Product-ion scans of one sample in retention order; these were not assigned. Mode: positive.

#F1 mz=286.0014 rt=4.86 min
ProductMz | rel. int.
---: | ---:
105.034 | 22
106.042 | 22
121.065 | 29
146.042 | 31
147.980 | 29
148.024 | 29
174.020 | 36
184.985 | 25
192.037 | 100
193.027 | 21
197.829 | 21
198.014 | 24
217.032 | 24
220.054 | 31
230.079 | 23
233.026 | 25
233.981 | 24
249.061 | 29
254.086 | 27
261.052 | 22
268.259 | 22
270.075 | 23

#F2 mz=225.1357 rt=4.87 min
ProductMz | rel. int.
---: | ---:
100.116 | 15
100.972 | 10
101.950 | 19
107.092 | 13
134.043 | 12
142.816 | 16
143.118 | 100
144.117 | 11
145.127 | 9
156.974 | 10
167.001 | 12
193.011 | 7

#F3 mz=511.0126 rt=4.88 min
ProductMz | rel. int.
---: | ---:
105.033 | 100
115.053 | 15
134.855 | 16
170.057 | 20
210.042 | 19
210.104 | 15
220.095 | 54
246.857 | 21
254.051 | 18
255.067 | 15
285.031 | 20
293.040 | 19
323.225 | 15
331.011 | 15
334.097 | 16
348.007 | 15
414.091 | 16
427.152 | 26
482.024 | 16
482.133 | 24
486.131 | 26
504.144 | 26

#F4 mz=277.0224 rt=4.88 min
ProductMz | rel. int.
---: | ---:
105.033 | 100
132.041 | 17
142.072 | 23
149.067 | 17
150.978 | 14
179.060 | 11
200.103 | 13
204.077 | 14
205.080 | 14
206.105 | 19
219.092 | 11
221.109 | 18
231.098 | 5
232.064 | 13
234.094 | 13
266.028 | 15
275.254 | 15

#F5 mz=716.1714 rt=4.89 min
ProductMz | rel. int.
---: | ---:
105.016 | 30
105.033 | 37
129.089 | 26
143.120 | 35
220.096 | 43
225.196 | 100
225.233 | 26
226.189 | 52
232.058 | 27
312.120 | 36
325.082 | 31
355.172 | 27
357.107 | 31
371.077 | 30
410.104 | 25
427.165 | 25
504.122 | 27
514.160 | 80
515.169 | 29
536.618 | 39
570.131 | 26
588.091 | 31

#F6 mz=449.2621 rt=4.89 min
ProductMz | rel. int.
---: | ---:
100.112 | 31
126.078 | 12
143.116 | 35
149.028 | 22
156.055 | 7
172.882 | 34
207.123 | 34
213.016 | 35
225.193 | 100
226.154 | 31
226.195 | 30
226.890 | 7
250.895 | 30
274.185 | 31
277.103 | 30
327.163 | 31
339.022 | 40
351.051 | 28
369.067 | 34
369.201 | 41
385.101 | 33

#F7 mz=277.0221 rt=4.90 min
ProductMz | rel. int.
---: | ---:
105.033 | 100
106.035 | 10
107.044 | 6
132.050 | 13
152.061 | 11
178.082 | 9
181.056 | 8
182.867 | 3
204.079 | 34
204.110 | 8
205.084 | 5
206.093 | 8
219.057 | 9
231.095 | 6
232.079 | 12
233.099 | 9
234.085 | 8
275.125 | 7

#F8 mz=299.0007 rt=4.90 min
ProductMz | rel. int.
---: | ---:
105.031 | 18
116.052 | 15
129.035 | 18
133.992 | 18
141.073 | 18
142.978 | 15
147.042 | 14
153.017 | 22
161.932 | 16
193.104 | 15
197.057 | 14
213.008 | 16
213.045 | 23
238.198 | 17
239.062 | 15
241.063 | 12
255.064 | 100
255.315 | 13
256.061 | 27
256.917 | 7
270.134 | 10
291.002 | 18

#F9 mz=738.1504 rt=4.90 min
ProductMz | rel. int.
---: | ---:
105.034 | 16
184.026 | 11
220.093 | 10
286.683 | 10
312.112 | 12
378.758 | 11
456.121 | 15
471.154 | 12
472.157 | 12
484.181 | 11
497.008 | 11
506.119 | 15
514.156 | 100
514.233 | 11
515.161 | 38
515.272 | 17
516.162 | 39
530.126 | 11
536.152 | 11
545.558 | 12
546.307 | 10
673.080 | 10

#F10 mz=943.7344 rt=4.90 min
ProductMz | rel. int.
---: | ---:
294.110 | 60
380.254 | 34
455.238 | 37
485.312 | 38
492.193 | 34
514.157 | 57
515.146 | 53
530.110 | 34
536.083 | 34
536.130 | 100
566.156 | 36
588.077 | 47
598.102 | 44
674.103 | 41
684.555 | 42
688.179 | 46
693.347 | 44
707.659 | 74
722.100 | 50
741.021 | 39
799.669 | 40
884.974 | 34

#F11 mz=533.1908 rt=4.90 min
ProductMz | rel. int.
---: | ---:
102.053 | 42
105.032 | 34
114.126 | 35
119.092 | 43
121.066 | 100
122.067 | 35
126.932 | 31
136.990 | 42
151.024 | 39
153.091 | 35
158.120 | 30
163.097 | 31
183.153 | 27
197.080 | 26
215.125 | 34
225.006 | 34
250.181 | 33
282.975 | 43
303.076 | 33
341.000 | 27
348.229 | 56
394.160 | 27

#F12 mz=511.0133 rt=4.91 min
ProductMz | rel. int.
---: | ---:
105.043 | 96
115.063 | 85
162.092 | 76
190.083 | 84
192.044 | 73
194.096 | 100
215.034 | 73
218.077 | 80
220.098 | 82
242.038 | 76
251.021 | 75
348.063 | 73
364.095 | 91
389.956 | 84
427.155 | 91
451.124 | 84
471.163 | 89
482.130 | 95
483.153 | 76
484.129 | 75
491.280 | 75
492.295 | 76

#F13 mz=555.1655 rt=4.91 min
ProductMz | rel. int.
---: | ---:
105.030 | 70
149.018 | 81
162.061 | 72
187.068 | 65
209.127 | 87
227.166 | 76
231.080 | 80
237.106 | 89
244.985 | 81
277.096 | 67
285.162 | 83
312.049 | 70
318.069 | 59
335.068 | 100
346.020 | 59
351.096 | 59
390.229 | 85
392.077 | 61
439.023 | 76
461.933 | 81
509.271 | 70
547.992 | 70

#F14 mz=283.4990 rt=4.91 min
ProductMz | rel. int.
---: | ---:
100.988 | 14
129.032 | 15
141.066 | 16
143.979 | 16
165.070 | 16
166.020 | 13
172.085 | 13
178.076 | 13
191.030 | 13
192.055 | 13
225.054 | 32
226.057 | 21
238.058 | 50
239.072 | 100
239.262 | 13
240.072 | 36
266.037 | 15
267.066 | 21
268.073 | 70
269.071 | 22
269.083 | 17
269.092 | 28

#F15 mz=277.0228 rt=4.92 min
ProductMz | rel. int.
---: | ---:
104.048 | 10
105.034 | 100
106.037 | 18
116.050 | 6
118.063 | 4
130.070 | 6
132.046 | 5
133.896 | 4
148.982 | 6
154.054 | 4
179.079 | 4
180.932 | 6
182.069 | 5
197.186 | 5
204.047 | 5
204.080 | 23
205.087 | 11
217.064 | 5
232.070 | 4
234.097 | 5
245.103 | 5
259.159 | 5

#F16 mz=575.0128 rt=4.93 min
ProductMz | rel. int.
---: | ---:
174.033 | 43
180.042 | 44
192.953 | 42
201.887 | 59
233.111 | 39
234.981 | 35
257.093 | 45
272.073 | 33
286.201 | 34
297.259 | 36
299.076 | 100
301.211 | 35
303.894 | 39
347.102 | 36
381.898 | 32
451.128 | 38
458.871 | 32
472.170 | 40
504.143 | 34
530.280 | 40
572.339 | 38
572.553 | 33

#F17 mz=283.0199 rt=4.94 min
ProductMz | rel. int.
---: | ---:
105.036 | 9
108.022 | 12
129.037 | 8
137.021 | 17
141.068 | 6
154.070 | 5
164.058 | 5
166.025 | 10
202.020 | 6
208.920 | 5
210.069 | 12
211.079 | 5
213.165 | 5
220.973 | 5
225.054 | 32
238.063 | 19
239.068 | 100
240.072 | 24
255.039 | 6
267.064 | 47
268.073 | 86
269.075 | 13

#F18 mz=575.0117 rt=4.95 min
ProductMz | rel. int.
---: | ---:
105.037 | 32
161.093 | 22
227.113 | 30
227.134 | 32
249.074 | 30
250.095 | 24
272.071 | 52
281.077 | 18
298.963 | 17
299.074 | 100
299.942 | 28
300.082 | 19
301.080 | 21
301.989 | 25
315.049 | 24
318.094 | 63
333.148 | 19
351.051 | 20
356.051 | 34
496.748 | 15
510.036 | 18
514.153 | 17

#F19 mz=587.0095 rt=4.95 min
ProductMz | rel. int.
---: | ---:
107.038 | 22
107.967 | 16
137.013 | 14
203.102 | 16
242.933 | 14
249.089 | 19
250.108 | 22
266.181 | 18
282.958 | 16
282.992 | 18
293.067 | 16
299.077 | 19
305.076 | 100
306.081 | 17
309.194 | 15
378.177 | 16
438.148 | 17
475.198 | 20
487.028 | 13
515.115 | 16
517.955 | 16
543.357 | 14

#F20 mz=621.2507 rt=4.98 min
ProductMz | rel. int.
---: | ---:
107.965 | 59
176.034 | 68
185.967 | 86
201.084 | 81
224.058 | 81
228.883 | 64
242.004 | 66
263.014 | 71
304.978 | 76
342.162 | 56
346.076 | 100
398.940 | 86
427.503 | 66
503.160 | 78
537.389 | 75
565.172 | 90
568.308 | 93
571.592 | 83
576.393 | 59
611.309 | 95
616.828 | 61
621.257 | 63

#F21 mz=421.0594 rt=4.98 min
ProductMz | rel. int.
---: | ---:
130.061 | 36
132.992 | 20
134.999 | 37
144.077 | 34
145.056 | 28
158.116 | 48
161.925 | 26
165.113 | 36
172.075 | 100
173.082 | 23
197.032 | 25
200.940 | 25
239.154 | 29
256.969 | 33
259.088 | 33
261.101 | 34
269.108 | 33
278.042 | 25
296.042 | 27
306.032 | 43
319.017 | 34
370.074 | 35

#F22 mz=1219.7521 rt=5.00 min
ProductMz | rel. int.
---: | ---:
107.971 | 38
129.062 | 33
133.983 | 35
134.999 | 32
158.963 | 36
241.778 | 39
273.060 | 38
471.829 | 39
502.709 | 33
530.853 | 34
583.823 | 34
584.795 | 35
703.874 | 30
843.634 | 32
892.112 | 38
898.203 | 38
942.622 | 30
943.992 | 100
944.963 | 30
945.026 | 60
945.984 | 34
1029.700 | 39

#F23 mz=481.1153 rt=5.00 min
ProductMz | rel. int.
---: | ---:
106.042 | 44
120.937 | 34
133.041 | 36
135.001 | 30
135.054 | 38
147.054 | 40
148.059 | 59
161.072 | 32
163.031 | 34
174.133 | 49
175.081 | 38
179.052 | 40
195.126 | 38
208.004 | 35
215.972 | 34
217.096 | 100
260.095 | 34
260.163 | 31
261.175 | 30
288.174 | 75
324.055 | 30
325.064 | 36

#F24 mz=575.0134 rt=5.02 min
ProductMz | rel. int.
---: | ---:
105.033 | 14
106.036 | 4
109.060 | 6
129.986 | 4
149.101 | 4
151.975 | 5
156.005 | 6
157.146 | 5
183.873 | 5
232.076 | 6
272.035 | 5
272.067 | 38
273.071 | 13
296.052 | 5
299.078 | 100
300.082 | 14
301.086 | 9
315.056 | 4
333.049 | 6
390.003 | 4
468.312 | 5
570.327 | 5

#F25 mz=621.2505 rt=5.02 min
ProductMz | rel. int.
---: | ---:
129.067 | 81
204.084 | 90
226.963 | 90
245.902 | 75
269.147 | 95
273.165 | 81
274.166 | 66
295.744 | 66
334.038 | 66
335.091 | 73
346.106 | 80
346.898 | 73
348.249 | 86
360.160 | 68
373.059 | 78
466.487 | 100
470.166 | 70
480.026 | 70
540.906 | 68
594.980 | 70
602.787 | 86
619.389 | 80

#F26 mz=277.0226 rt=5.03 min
ProductMz | rel. int.
---: | ---:
99.099 | 3
104.047 | 3
104.865 | 3
105.034 | 100
106.038 | 10
128.045 | 3
131.961 | 3
180.087 | 4
193.088 | 4
193.999 | 4
204.079 | 18
205.084 | 4
206.093 | 5
217.083 | 3
221.107 | 9
222.096 | 4
233.084 | 3
247.077 | 3
250.102 | 3
260.121 | 3
262.150 | 3
275.122 | 3

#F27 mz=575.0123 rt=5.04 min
ProductMz | rel. int.
---: | ---:
107.965 | 18
149.030 | 16
172.890 | 15
192.097 | 16
196.036 | 18
221.000 | 14
233.075 | 11
272.069 | 28
273.078 | 13
280.913 | 21
281.136 | 12
299.080 | 100
299.941 | 15
300.081 | 16
306.039 | 15
333.046 | 13
447.807 | 13
452.152 | 15
456.206 | 21
503.191 | 17
534.086 | 21
545.274 | 12

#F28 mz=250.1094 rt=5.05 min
ProductMz | rel. int.
---: | ---:
105.032 | 31
108.083 | 43
114.953 | 53
122.067 | 34
126.952 | 25
128.058 | 49
134.975 | 40
141.005 | 49
150.055 | 38
168.868 | 36
178.052 | 42
196.060 | 100
198.914 | 34

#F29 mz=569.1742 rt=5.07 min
ProductMz | rel. int.
---: | ---:
107.967 | 38
168.104 | 40
230.210 | 42
290.870 | 28
297.953 | 38
299.156 | 23
350.202 | 35
361.884 | 22
370.189 | 34
395.478 | 41
404.906 | 19
411.359 | 54
426.808 | 31
441.529 | 17
455.952 | 26
483.290 | 100
484.305 | 34
485.295 | 50
509.255 | 30
512.769 | 31
567.138 | 22
567.379 | 32

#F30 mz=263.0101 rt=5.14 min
ProductMz | rel. int.
---: | ---:
105.036 | 39
125.047 | 33
132.044 | 48
147.100 | 38
153.071 | 37
158.046 | 30
165.078 | 21
166.991 | 37
180.082 | 50
197.969 | 42
206.071 | 27
208.080 | 35
212.929 | 22
219.095 | 34
235.080 | 100
236.090 | 42
261.123 | 43

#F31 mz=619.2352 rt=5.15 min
ProductMz | rel. int.
---: | ---:
107.967 | 86
156.954 | 100
170.122 | 54
273.109 | 66
278.902 | 88
315.094 | 82
326.720 | 68
342.041 | 52
377.137 | 59
396.999 | 66
417.419 | 45
498.946 | 73
500.543 | 54
525.236 | 57
529.235 | 59
535.190 | 79
551.104 | 91
556.175 | 71
558.694 | 77
562.426 | 54
575.166 | 75
614.611 | 54

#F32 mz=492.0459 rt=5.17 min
ProductMz | rel. int.
---: | ---:
105.033 | 100
132.062 | 29
135.082 | 31
179.085 | 49
207.088 | 34
219.078 | 25
223.070 | 35
246.814 | 34
249.152 | 32
255.096 | 33
259.031 | 26
263.040 | 25
266.954 | 35
312.122 | 33
327.721 | 42
330.892 | 42
335.130 | 28
364.110 | 32
365.265 | 38
377.052 | 34
394.137 | 31
474.014 | 32

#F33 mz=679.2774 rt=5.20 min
ProductMz | rel. int.
---: | ---:
107.969 | 73
124.076 | 82
129.069 | 87
132.053 | 71
218.957 | 75
266.915 | 69
273.152 | 76
294.069 | 78
326.893 | 100
371.158 | 84
379.979 | 80
427.692 | 69
439.249 | 75
454.809 | 64
500.770 | 75
510.850 | 65
560.738 | 67
565.125 | 82
574.112 | 80
629.367 | 93
635.940 | 71
672.771 | 84

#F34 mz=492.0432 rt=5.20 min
ProductMz | rel. int.
---: | ---:
105.034 | 100
105.065 | 46
106.036 | 37
144.079 | 37
144.907 | 23
196.988 | 21
203.082 | 38
203.119 | 33
236.087 | 22
266.168 | 9
272.912 | 18
278.347 | 33
280.126 | 31
283.095 | 48
300.918 | 35
359.092 | 51
364.954 | 4
366.152 | 38
406.172 | 43

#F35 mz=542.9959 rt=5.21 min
ProductMz | rel. int.
---: | ---:
105.030 | 100
134.071 | 91
150.973 | 81
160.096 | 78
166.023 | 78
166.051 | 100
175.992 | 69
229.920 | 70
238.957 | 67
258.067 | 78
276.044 | 80
296.991 | 67
309.033 | 78
312.982 | 69
318.929 | 81
324.046 | 70
358.074 | 80
369.041 | 89
376.858 | 69
386.474 | 98
404.986 | 85
452.994 | 69

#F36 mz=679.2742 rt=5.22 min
ProductMz | rel. int.
---: | ---:
137.071 | 96
177.119 | 89
189.055 | 98
189.099 | 66
215.122 | 77
269.170 | 98
271.155 | 70
283.089 | 75
296.155 | 89
299.697 | 68
314.921 | 75
429.188 | 100
432.112 | 79
449.017 | 79
523.678 | 77
526.135 | 92
529.588 | 74
538.778 | 91
556.401 | 74
565.105 | 70
594.475 | 70
628.619 | 68

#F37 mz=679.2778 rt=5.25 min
ProductMz | rel. int.
---: | ---:
159.101 | 98
197.860 | 88
220.012 | 67
226.951 | 100
239.752 | 61
268.256 | 71
276.885 | 63
282.185 | 59
322.868 | 82
341.173 | 90
353.984 | 74
373.731 | 90
381.097 | 63
402.801 | 86
403.153 | 76
411.847 | 74
429.315 | 67
513.056 | 67
543.547 | 90
577.120 | 63
587.937 | 61
635.764 | 82

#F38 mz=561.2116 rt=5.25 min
ProductMz | rel. int.
---: | ---:
121.036 | 56
121.066 | 41
151.904 | 45
173.082 | 67
183.147 | 43
184.150 | 60
188.071 | 57
197.030 | 42
211.149 | 57
216.971 | 42
225.161 | 55
232.131 | 44
237.176 | 42
241.002 | 44
290.063 | 48
303.093 | 43
324.225 | 62
335.018 | 43
347.365 | 41
348.238 | 100
461.306 | 44
559.381 | 51

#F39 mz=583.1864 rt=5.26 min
ProductMz | rel. int.
---: | ---:
121.062 | 24
132.987 | 28
257.911 | 29
290.819 | 20
314.145 | 22
338.787 | 24
349.003 | 32
370.202 | 24
372.924 | 25
376.909 | 25
403.281 | 29
404.169 | 26
410.870 | 24
418.262 | 25
460.869 | 25
469.096 | 32
481.003 | 22
483.292 | 100
483.718 | 25
484.296 | 90
489.706 | 24
577.780 | 24

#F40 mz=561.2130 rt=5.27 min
ProductMz | rel. int.
---: | ---:
112.076 | 52
113.080 | 15
121.065 | 100
140.149 | 15
156.954 | 16
176.185 | 16
183.149 | 36
211.143 | 33
230.965 | 15
246.889 | 17
264.961 | 15
279.214 | 15
324.225 | 48
348.226 | 64
349.234 | 27
351.235 | 15
363.932 | 15
408.872 | 17
461.307 | 34
462.317 | 26
466.023 | 18
471.232 | 15

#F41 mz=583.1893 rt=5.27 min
ProductMz | rel. int.
---: | ---:
146.939 | 9
156.177 | 10
164.917 | 10
229.075 | 9
229.907 | 10
308.257 | 10
357.212 | 8
370.212 | 12
376.217 | 8
382.209 | 8
427.034 | 8
482.873 | 8
483.291 | 100
484.295 | 38
485.309 | 9
509.272 | 9
515.254 | 8
523.241 | 8
541.799 | 13
543.141 | 9
545.135 | 8
560.139 | 8

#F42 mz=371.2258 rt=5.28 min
ProductMz | rel. int.
---: | ---:
168.008 | 24
192.911 | 19
201.002 | 13
205.911 | 20
211.203 | 31
213.938 | 18
268.265 | 100
269.263 | 42
269.987 | 13
300.138 | 18
312.120 | 27
330.107 | 25
349.926 | 3

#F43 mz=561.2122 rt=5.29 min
ProductMz | rel. int.
---: | ---:
112.076 | 68
113.084 | 30
121.065 | 100
122.068 | 50
122.133 | 27
154.085 | 36
183.146 | 20
211.147 | 78
212.143 | 28
225.173 | 21
237.157 | 40
318.896 | 24
324.223 | 66
330.204 | 30
335.189 | 25
344.401 | 23
348.197 | 26
348.227 | 67
349.226 | 28
350.239 | 28
437.182 | 26
439.232 | 19

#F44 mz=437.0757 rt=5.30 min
ProductMz | rel. int.
---: | ---:
152.879 | 56
171.916 | 75
190.915 | 79
202.093 | 71
202.841 | 54
229.081 | 88
253.100 | 100
276.289 | 46
276.792 | 92
279.154 | 73
284.245 | 94
287.135 | 52
288.168 | 79
302.203 | 25
303.117 | 67
305.116 | 87
306.836 | 44
309.684 | 54
316.998 | 96
339.150 | 19
369.113 | 92
431.727 | 17

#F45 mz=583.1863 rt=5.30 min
ProductMz | rel. int.
---: | ---:
167.838 | 22
209.972 | 19
231.049 | 26
254.080 | 19
283.189 | 22
339.282 | 20
351.111 | 21
370.204 | 20
384.243 | 29
387.793 | 20
398.225 | 31
418.261 | 22
461.450 | 36
463.187 | 19
473.412 | 29
474.352 | 22
478.723 | 18
483.295 | 100
484.294 | 32
485.298 | 33
496.122 | 21
538.857 | 19

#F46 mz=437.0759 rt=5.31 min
ProductMz | rel. int.
---: | ---:
96.091 | 42
124.989 | 51
143.090 | 63
147.112 | 54
151.154 | 54
203.056 | 33
206.771 | 38
222.903 | 41
247.061 | 58
281.737 | 30
297.074 | 47
303.119 | 100
310.953 | 79
328.864 | 30
341.239 | 43
359.110 | 64
361.271 | 42
369.672 | 16
371.830 | 51
407.192 | 37
412.882 | 72
431.723 | 18

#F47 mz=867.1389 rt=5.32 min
ProductMz | rel. int.
---: | ---:
135.079 | 2
149.840 | 3
218.104 | 2
235.249 | 3
271.332 | 2
286.110 | 2
288.925 | 3
294.937 | 3
296.285 | 3
312.345 | 2
315.009 | 2
320.074 | 3
323.136 | 2
339.403 | 3
415.048 | 2
437.195 | 3
453.166 | 100
454.171 | 34
455.166 | 14
456.168 | 4
614.714 | 2
819.255 | 3

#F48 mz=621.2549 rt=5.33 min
ProductMz | rel. int.
---: | ---:
132.030 | 100
288.178 | 43
295.101 | 98
328.907 | 65
388.836 | 45
401.197 | 65
407.147 | 90
437.190 | 71
445.801 | 61
467.145 | 22
507.428 | 69
518.136 | 53
529.153 | 76
539.138 | 49
555.134 | 51
565.844 | 29
573.172 | 76
574.111 | 63
574.192 | 51
619.344 | 96

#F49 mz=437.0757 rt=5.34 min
ProductMz | rel. int.
---: | ---:
119.084 | 54
124.920 | 68
124.996 | 61
135.123 | 59
140.981 | 54
144.024 | 70
148.926 | 65
168.140 | 57
175.040 | 55
185.108 | 64
207.029 | 88
218.080 | 73
235.115 | 61
245.091 | 84
256.267 | 59
267.276 | 59
268.961 | 53
271.103 | 58
272.744 | 69
303.117 | 100
411.044 | 64
418.363 | 57

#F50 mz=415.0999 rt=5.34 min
ProductMz | rel. int.
---: | ---:
99.897 | 6
101.006 | 5
104.059 | 5
105.067 | 8
105.089 | 5
107.083 | 39
108.088 | 6
117.073 | 5
118.947 | 5
118.969 | 6
118.999 | 5
119.047 | 6
119.086 | 100
120.087 | 43
133.061 | 4
135.080 | 26
136.071 | 4
145.101 | 5
154.849 | 4
182.080 | 6
220.905 | 4
265.032 | 6

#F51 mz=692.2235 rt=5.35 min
ProductMz | rel. int.
---: | ---:
192.977 | 28
195.173 | 32
203.050 | 32
216.777 | 28
243.092 | 28
254.991 | 34
274.944 | 37
303.204 | 35
307.223 | 33
419.288 | 31
433.271 | 28
437.196 | 100
437.257 | 44
438.198 | 30
449.186 | 29
455.127 | 42
488.175 | 34
499.275 | 28
508.832 | 41
520.799 | 28
599.162 | 40
629.442 | 29

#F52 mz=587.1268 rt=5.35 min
ProductMz | rel. int.
---: | ---:
126.030 | 27
146.069 | 45
155.067 | 34
158.962 | 31
170.977 | 23
173.081 | 48
174.078 | 42
234.895 | 16
307.192 | 31
363.821 | 16
415.831 | 16
437.195 | 100
438.201 | 27
439.195 | 25
456.827 | 22
467.171 | 30
467.205 | 12
467.799 | 28
487.331 | 22
514.319 | 30
533.787 | 42
544.157 | 31

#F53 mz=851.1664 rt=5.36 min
ProductMz | rel. int.
---: | ---:
107.971 | 7
192.113 | 8
203.025 | 10
318.119 | 8
322.900 | 8
344.116 | 7
371.151 | 6
372.206 | 6
415.766 | 9
436.144 | 7
437.191 | 100
438.200 | 59
439.206 | 11
443.153 | 6
504.067 | 8
560.295 | 8
595.033 | 8
602.084 | 7
617.723 | 7
686.348 | 6
705.374 | 7
808.014 | 15

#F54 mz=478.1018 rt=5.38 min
ProductMz | rel. int.
---: | ---:
97.010 | 10
136.999 | 7
154.060 | 7
158.935 | 13
163.115 | 8
172.122 | 8
196.109 | 8
197.072 | 10
198.180 | 8
199.049 | 14
203.025 | 8
216.075 | 9
229.097 | 10
236.983 | 7
244.011 | 10
278.019 | 7
332.905 | 9
378.179 | 100
379.182 | 51
381.183 | 8
422.170 | 9
475.788 | 11

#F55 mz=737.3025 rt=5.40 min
ProductMz | rel. int.
---: | ---:
128.961 | 61
129.141 | 80
302.962 | 65
325.147 | 96
325.908 | 82
329.106 | 73
340.894 | 84
360.931 | 57
378.201 | 71
413.165 | 63
418.799 | 100
419.203 | 55
436.201 | 65
477.779 | 65
478.275 | 55
483.293 | 57
502.152 | 78
587.262 | 55
658.022 | 69
659.334 | 82
691.734 | 69
733.473 | 63

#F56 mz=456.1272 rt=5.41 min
ProductMz | rel. int.
---: | ---:
107.965 | 12
113.072 | 10
120.834 | 3
121.062 | 10
130.065 | 35
131.066 | 10
132.081 | 100
133.086 | 23
137.104 | 12
183.040 | 14
197.141 | 11
212.097 | 8
231.146 | 49
232.161 | 13
243.085 | 6
243.234 | 17
255.160 | 11
257.124 | 16
264.948 | 6
307.056 | 11
314.833 | 10
366.865 | 6

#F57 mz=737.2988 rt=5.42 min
ProductMz | rel. int.
---: | ---:
124.078 | 100
226.951 | 52
337.902 | 66
350.023 | 61
378.179 | 80
401.062 | 71
402.818 | 50
403.789 | 70
417.119 | 55
437.199 | 68
447.294 | 54
468.704 | 73
553.789 | 52
564.495 | 61
576.962 | 80
627.801 | 66
658.001 | 50
679.540 | 55
683.645 | 57
732.977 | 50
734.103 | 50
735.280 | 70

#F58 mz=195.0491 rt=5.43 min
ProductMz | rel. int.
---: | ---:
95.047 | 26
96.054 | 30
99.913 | 35
115.958 | 32
121.029 | 100
122.032 | 63
138.951 | 22
149.061 | 30
156.966 | 48
164.077 | 37
166.043 | 22
174.943 | 41
174.969 | 32
175.159 | 12
185.883 | 8

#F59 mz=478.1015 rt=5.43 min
ProductMz | rel. int.
---: | ---:
109.103 | 16
123.948 | 16
132.096 | 15
147.054 | 10
204.975 | 8
215.075 | 8
217.103 | 9
220.940 | 13
240.903 | 6
257.093 | 12
258.819 | 14
294.865 | 10
301.177 | 13
342.236 | 12
378.176 | 100
379.079 | 6
379.184 | 26
380.201 | 10
380.833 | 13
394.034 | 9
461.241 | 8
476.383 | 8

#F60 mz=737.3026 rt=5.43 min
ProductMz | rel. int.
---: | ---:
134.999 | 61
197.108 | 79
288.932 | 48
310.894 | 62
332.952 | 100
334.013 | 70
343.120 | 54
359.861 | 73
377.709 | 75
397.840 | 66
420.875 | 54
449.034 | 70
473.828 | 50
479.259 | 46
488.140 | 86
555.172 | 55
563.120 | 46
571.454 | 71
583.963 | 73
648.788 | 80
651.238 | 77
735.485 | 70

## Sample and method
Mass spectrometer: maXis
Study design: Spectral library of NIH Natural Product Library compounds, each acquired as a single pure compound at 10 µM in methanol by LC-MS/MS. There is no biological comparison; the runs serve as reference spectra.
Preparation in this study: Compounds diluted from 10 mM DMSO stock to 10 µM in methanol; Kinetex C18 column, 7 min water-acetonitrile gradient with 0.1% formic acid; maXis qTOF, positive ESI, data-dependent MS/MS.
Run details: run type: standard; method: Bruker maXis qTOF, positive ESI, C18 reversed phase LC-MS/MS; material: natural product library compound MLS001141366
Dataset: NIH Natural Products Library
